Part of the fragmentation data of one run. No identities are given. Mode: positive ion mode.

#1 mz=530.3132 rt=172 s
229.158 999
155.084 299
127.089 266
230.161 97
284.141 95
70.066 65
120.082 55
302.150 48
274.155 37
217.138 31
156.088 31
183.151 30
245.133 20
376.227 17
399.203 16
128.092 15
285.145 12
303.164 11

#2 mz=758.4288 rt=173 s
344.185 999
227.107 241
588.305 185
217.134 177
345.187 139
268.172 124
245.129 95
199.109 89
229.150 89
589.308 86
247.129 72
471.231 55
226.123 50
491.246 47
218.140 41
387.239 36
183.157 34
346.184 33

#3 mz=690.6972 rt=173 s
428.215 999
269.113 732
229.161 496
331.164 496
363.179 393
226.121 346
380.175 334
296.164 303
632.830 289
235.115 267
278.157 260
195.114 226
397.162 226
485.236 215
181.099 212
377.221 212
230.156 205
241.116 200

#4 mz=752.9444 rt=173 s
215.142 999
453.252 459
340.165 445
229.157 318
226.122 277
638.356 251
426.234 205
198.129 166
243.133 154
230.119 149
341.165 145
654.353 141
324.175 132
183.145 128
282.223 125
592.330 121
489.236 117
397.179 115

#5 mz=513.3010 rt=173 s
245.121 999
217.134 306
342.181 260
120.084 238
455.272 215
171.151 205
195.111 191
199.147 191
246.140 169
227.106 128
472.295 126
70.065 121
172.151 110
375.248 105
261.147 93
244.139 92
359.222 86
147.084 84

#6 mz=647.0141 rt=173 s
229.156 999
428.217 608
363.177 444
323.179 422
314.663 403
120.083 376
266.125 365
429.216 315
226.121 311
235.121 308
405.722 296
183.146 277
155.088 239
396.226 239
331.167 232
259.144 224
213.166 198
296.156 175

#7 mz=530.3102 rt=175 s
229.158 999
155.083 333
127.089 253
230.163 151
284.134 64
302.158 51
183.149 49
70.065 41
371.214 39
186.130 39
217.134 36
376.225 34
156.087 31
86.098 30
221.102 30
169.103 28
303.143 28
141.071 27

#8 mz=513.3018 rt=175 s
245.120 999
342.180 454
455.267 448
217.135 292
171.150 278
427.270 221
227.106 189
358.216 156
343.185 151
472.292 146
195.117 127
486.266 114
456.268 104
120.082 98
126.059 92
359.213 90
246.124 86
199.146 84

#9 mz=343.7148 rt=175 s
214.132 999
169.109 756
229.157 409
70.067 347
197.110 289
112.086 272
311.184 248
223.156 202
86.098 161
110.075 152
186.136 140
193.096 130
178.145 111
215.135 108
114.104 104
111.086 99
170.109 99
162.105 96

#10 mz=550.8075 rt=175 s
230.116 999
337.226 500
183.151 294
217.135 290
235.146 276
245.129 258
252.139 200
155.083 189
136.078 182
365.225 169
213.086 167
231.119 155
240.175 131
399.208 114
70.066 104
338.240 97
496.256 77
200.138 68

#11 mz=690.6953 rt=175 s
229.158 999
428.212 890
331.164 484
269.107 449
212.114 440
226.123 409
380.179 400
429.221 383
367.231 345
397.162 337
363.183 305
324.183 285
195.112 279
236.123 265
279.158 245
573.306 236
230.158 230
395.225 230

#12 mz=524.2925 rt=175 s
376.684 999
171.153 541
377.190 247
245.131 223
425.705 182
195.114 153
199.150 150
456.274 148
167.120 143
310.204 129
508.236 129
395.152 124
379.184 121
170.053 119
120.085 114
425.218 114
480.258 109
515.060 107

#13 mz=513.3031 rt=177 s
245.120 999
342.184 275
455.268 267
217.135 264
120.084 228
171.151 199
195.116 130
427.271 127
246.123 127
472.290 124
70.064 121
358.214 110
456.268 96
126.057 76
227.106 74
233.168 64
343.185 58
214.144 57

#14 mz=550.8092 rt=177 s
230.115 999
337.225 356
155.083 353
217.135 335
183.150 288
252.138 247
365.219 231
235.144 218
245.134 177
399.202 145
136.077 139
213.086 129
338.227 116
231.118 114
240.176 112
263.142 98
218.138 90
116.071 87

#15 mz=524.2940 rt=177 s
425.208 999
199.145 946
171.149 935
480.258 684
376.685 631
377.190 612
217.138 486
245.127 444
508.236 433
248.104 414
486.272 281
425.710 266
429.204 266
70.065 239
72.075 232
355.163 232
381.183 232
152.033 209

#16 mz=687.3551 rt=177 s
229.157 999
217.085 321
212.106 243
534.223 161
288.121 146
309.144 140
167.084 130
440.254 126
230.160 105
314.147 82
171.083 75
428.210 69
189.086 62
70.064 58
363.182 56
535.231 56
326.166 56
183.148 55

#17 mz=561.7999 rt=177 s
136.074 999
217.142 420
235.144 385
263.143 346
230.112 249
245.134 223
86.094 210
199.107 191
455.284 178
308.662 175
227.109 168
155.082 162
342.179 142
171.150 133
527.292 133
252.133 129
460.723 129
338.135 120

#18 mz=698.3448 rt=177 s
229.156 999
217.086 729
189.088 270
185.089 175
462.229 159
575.310 152
428.213 146
288.113 144
309.146 138
310.150 126
413.163 124
171.076 117
167.085 115
183.148 113
261.121 113
367.234 111
554.788 105
260.122 103

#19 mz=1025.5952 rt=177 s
583.322 999
827.429 997
828.431 647
455.265 628
781.458 567
245.122 451
342.179 409
373.172 294
782.464 290
555.330 281
486.274 268
355.160 256
120.081 251
584.330 245
427.271 239
456.264 226
653.405 202
195.111 198

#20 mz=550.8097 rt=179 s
230.116 999
155.084 473
337.229 453
183.151 416
252.139 370
136.076 369
217.136 352
365.222 303
235.146 247
213.086 220
70.065 219
245.134 196
399.203 192
120.083 106
240.169 89
338.226 88
327.216 86
342.182 84

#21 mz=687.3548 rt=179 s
229.157 999
217.086 448
167.083 255
428.218 236
235.112 230
212.110 207
183.153 175
534.225 164
230.161 142
322.143 137
315.146 132
314.136 129
326.198 122
70.065 121
195.084 119
380.177 117
331.155 116
624.298 114

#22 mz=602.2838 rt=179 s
217.139 999
340.136 384
116.070 353
245.131 316
263.147 191
360.187 185
167.079 176
216.079 162
169.134 157
246.144 137
218.138 134
215.101 131
229.150 108
70.065 105
409.285 102
273.167 100
339.673 100
184.115 97

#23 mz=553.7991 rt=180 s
230.118 999
136.075 596
337.223 372
235.148 329
217.134 273
213.091 271
252.134 225
155.085 217
183.151 199
231.116 178
70.066 161
365.217 157
211.147 155
245.130 151
263.140 147
342.192 145
399.212 143
218.143 126

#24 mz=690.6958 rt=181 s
428.215 999
229.154 597
380.171 559
397.163 515
331.168 496
120.083 459
252.077 332
296.154 320
533.776 313
252.147 302
223.159 298
314.143 294
395.231 294
267.132 287
195.116 268
251.150 257
278.157 257
212.137 246

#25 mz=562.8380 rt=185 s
227.105 999
245.128 960
455.264 864
342.180 682
199.114 635
171.151 603
217.135 540
344.184 525
195.115 428
472.289 391
120.082 330
358.213 316
427.272 283
229.120 265
555.320 238
326.172 234
292.170 230
456.267 226

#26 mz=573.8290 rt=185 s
171.150 999
474.745 911
426.720 564
426.221 529
245.126 428
217.136 302
120.083 290
199.142 246
480.253 218
425.214 191
475.245 189
302.156 168
526.264 164
376.693 151
366.172 147
556.328 145
72.080 134
494.218 132

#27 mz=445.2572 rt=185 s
217.137 999
229.158 907
136.076 826
235.142 587
70.064 406
155.085 386
230.157 256
286.176 222
245.132 207
137.082 187
383.226 176
127.087 167
172.123 150
399.206 141
280.128 135
71.066 124
120.089 121
236.144 109

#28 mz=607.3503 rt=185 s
230.116 999
155.081 578
337.228 492
365.222 468
183.148 293
240.175 265
229.154 238
213.150 211
223.163 195
167.076 187
231.117 183
363.160 180
136.072 176
573.873 176
224.139 168
379.718 164
86.092 160
378.688 160

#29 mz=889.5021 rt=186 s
383.230 999
229.157 388
627.353 289
384.235 203
245.132 146
217.135 138
286.178 119
230.158 114
263.142 104
628.354 99
360.189 99
155.083 63
252.136 57
507.267 50
480.272 36
235.143 33
479.262 31
302.145 29

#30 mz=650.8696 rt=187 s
230.118 999
201.125 410
337.224 320
365.225 254
300.194 226
213.089 203
245.131 198
183.154 171
609.339 171
217.138 149
155.078 130
231.127 117
173.132 105
240.166 100
292.028 96
338.229 94
552.321 87
136.074 81

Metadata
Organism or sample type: Pseudomonas aeruginosa
Acquired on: microTOF LC
Strain: PA14
Genotype: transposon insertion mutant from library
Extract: ethyl acetate/methanol
Title: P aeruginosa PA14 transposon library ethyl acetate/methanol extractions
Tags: proteomics
